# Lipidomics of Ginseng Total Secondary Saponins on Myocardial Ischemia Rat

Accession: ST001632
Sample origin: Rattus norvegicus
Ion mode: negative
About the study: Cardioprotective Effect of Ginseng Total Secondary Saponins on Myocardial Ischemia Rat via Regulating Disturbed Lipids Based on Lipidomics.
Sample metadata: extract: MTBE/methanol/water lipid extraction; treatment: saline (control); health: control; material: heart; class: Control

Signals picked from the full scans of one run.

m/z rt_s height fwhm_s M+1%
536.299 526 8.7e3 8 18
534.281 526 7.6e3 7 -
552.367 526 5.2e3 5 -
599.308 526 4.5e3 8 -
524.278 526 4.4e3 29 -
530.370 526 3.3e3 7 -
504.310 528 1.1e4 7 23
855.583 528 4.7e3 27 -
1071.578 528 4.6e3 4 -
627.408 528 4.0e3 9 -
967.666 528 3.1e3 16 -
918.494 528 2.0e3 12 -
426.788 528 1.3e3 7 -
735.294 529 1.2e4 8 29
949.559 529 6.9e3 7 58
904.576 529 3.1e3 19 -
642.377 529 2.7e3 7 -
805.410 529 2.6e3 19 -
1099.613 530 8.8e3 4 51
803.283 530 4.3e3 7 -
586.315 531 7.1e3 5 -
485.283 531 5.4e3 4 -
635.257 531 4.8e3 8 -
462.299 531 3.3e3 5 -
999.573 531 2.3e3 4 -
464.315 532 5.3e3 7 -
742.499 532 4.3e3 55 -
546.282 534 1.1e4 5 24
554.326 534 7.8e3 3 -
614.269 534 6.9e3 5 -
592.287 534 6.6e3 7 -
580.363 535 4.9e3 9 -
623.237 535 4.7e3 23 -
950.676 535 2.2e3 17 -
538.316 536 3.4e3 4 -
1047.667 537 2.9e3 5 -
792.494 537 2.0e3 20 -
840.313 539 2.3e3 4 -
600.390 539 1.4e3 15 -
437.268 540 1.0e4 8 -
960.633 540 7.1e3 5 -
772.325 540 5.6e3 7 -
585.353 540 5.2e3 7 -
573.242 540 3.7e3 5 -
505.255 540 3.6e3 7 -
492.310 540 2.1e3 9 -
475.283 542 4.6e3 8 -
618.378 542 3.8e3 5 -
589.334 542 1.7e3 14 -
787.533 543 4.1e3 8 -
554.326 544 8.7e3 4 -
500.279 544 4.0e3 15 -
828.569 544 1.9e3 7 -
684.271 545 6.8e3 5 -
752.259 545 3.1e3 4 -
603.261 545 1.4e3 11 -
788.536 546 2.4e3 5 -
530.325 547 5.5e3 4 -
579.291 548 6.0e3 4 -
772.323 549 1.2e4 7 38
612.351 549 6.9e3 7 -
1034.668 549 5.4e3 5 -
840.311 549 3.9e3 7 -
612.369 549 2.4e3 7 -
652.323 551 8.9e3 8 37
946.639 551 8.2e3 6 50
698.320 551 4.9e3 6 -
807.519 551 3.8e3 7 -
720.310 551 3.5e3 9 -
694.308 551 2.2e3 7 -
568.105 551 2.1e3 4 92
568.071 551 1.5e3 5 -
569.271 551 1.3e3 12 -
569.504 551 1.2e3 5 -
558.333 552 9.2e3 7 50
569.382 552 5.0e3 8 -
653.339 552 4.3e3 7 -
569.330 552 3.5e3 5 -
612.388 552 3.0e3 6 -
582.377 552 2.7e3 4 -
568.120 552 2.5e3 5 86
568.697 552 2.5e3 5 -
568.093 552 2.2e3 7 80
569.242 552 2.2e3 8 -
568.765 552 2.1e3 5 63
568.114 552 1.9e3 6 85
568.042 552 1.9e3 5 107
568.138 552 1.9e3 6 86
568.676 552 1.8e3 7 85
569.294 552 1.7e3 6 -
568.721 552 1.7e3 5 -
567.975 552 1.6e3 4 -
568.099 552 1.6e3 5 113
568.684 552 1.4e3 4 107
567.984 552 1.4e3 4 -
568.054 552 1.4e3 7 -
568.018 552 1.3e3 5 -
922.640 553 1.0e4 5 -
783.519 553 8.7e3 4 35
594.377 553 7.1e3 8 -
453.303 553 6.8e3 4 -
626.320 553 6.7e3 6 -
1108.717 553 4.2e3 5 -
568.654 553 2.3e3 5 -
636.375 553 1.8e3 5 -
568.805 553 1.8e3 5 111
568.064 553 1.6e3 5 -
569.089 553 1.6e3 6 106
568.123 553 1.4e3 6 112
568.049 553 1.3e3 6 -
568.617 553 1.2e3 5 -
453.266 554 5.7e3 7 -
636.331 554 2.0e3 5 -
567.863 554 1.3e3 6 -
1139.649 555 6.3e3 5 59
834.586 556 8.2e3 5 -
501.836 556 7.1e3 5 -
548.276 557 1.3e3 9 -
530.325 558 8.2e3 5 -
762.513 558 2.8e3 7 -
962.539 558 2.6e3 5 -
966.659 559 9.2e3 17 38
564.270 559 7.6e3 8 22
565.286 559 7.2e3 7 -
999.581 559 5.7e3 6 -
506.325 559 5.7e3 5 -
1082.571 559 5.0e3 6 -
1119.581 559 3.7e3 6 -
610.266 559 3.4e3 6 -
963.593 559 2.8e3 8 -
538.267 559 2.5e3 6 -
480.293 560 1.1e4 4 -
791.489 560 5.7e3 7 -
543.305 560 4.1e3 6 -
480.251 560 1.9e3 6 -
940.565 561 1.0e4 3 -
684.271 561 8.0e3 8 -
826.536 561 2.3e3 3 -
505.254 562 1.0e4 5 -
828.568 562 2.4e3 5 -
627.408 562 2.1e3 21 -
939.640 563 4.3e3 21 -
974.645 565 9.7e3 7 48
1000.660 565 5.7e3 5 -
451.267 565 5.0e3 5 -
911.556 566 1.1e4 6 45
1053.544 566 8.1e3 10 44
535.243 566 5.4e3 11 47
462.777 566 4.6e3 6 -
1008.630 566 3.9e3 5 -
495.289 567 1.1e4 7 23
1129.786 567 9.1e3 8 51
536.260 567 7.3e3 12 -
556.340 567 7.2e3 5 -
946.613 567 5.1e3 4 -
581.240 567 4.6e3 10 -
509.241 567 3.6e3 11 -
903.785 567 1.4e3 6 -
904.605 567 1.3e3 4 -
941.526 568 5.1e3 8 -
926.530 568 2.6e3 5 -
662.278 568 2.0e3 15 -
532.385 569 3.9e3 4 -
925.526 569 2.6e3 6 -
952.566 570 2.1e3 5 -
655.244 571 1.0e4 13 25
519.261 571 8.6e3 7 -
603.231 571 2.8e3 12 -
723.232 572 4.4e3 10 -
988.661 572 4.0e3 8 -
574.312 572 2.8e3 8 -
871.547 574 4.4e3 5 -
564.331 574 2.4e3 20 -
736.479 574 2.2e3 7 -
650.364 574 2.2e3 4 -
540.331 574 1.2e3 9 -
730.407 575 6.9e3 5 -
776.412 575 5.4e3 4 -
828.569 575 2.3e3 10 -
464.315 576 4.9e3 3 -
622.373 577 5.0e3 5 -
466.331 578 5.2e3 5 -
691.533 578 4.1e3 7 -
474.287 578 3.6e3 5 -
545.287 578 3.5e3 5 -
741.548 578 2.0e3 8 -
636.350 578 1.9e3 11 -
666.537 579 9.7e3 4 28
477.299 579 7.4e3 8 -
566.347 580 1.7e3 19 -
715.532 580 1.1e3 8 -
650.366 581 6.9e3 4 -
603.261 585 1.6e3 10 -
562.314 587 9.2e3 4 -
630.301 587 2.4e3 5 -
519.271 589 3.8e3 12 -
623.237 590 6.0e3 56 24
451.284 591 4.1e3 7 -
967.666 591 1.4e3 7 -
471.252 591 1.4e3 13 -
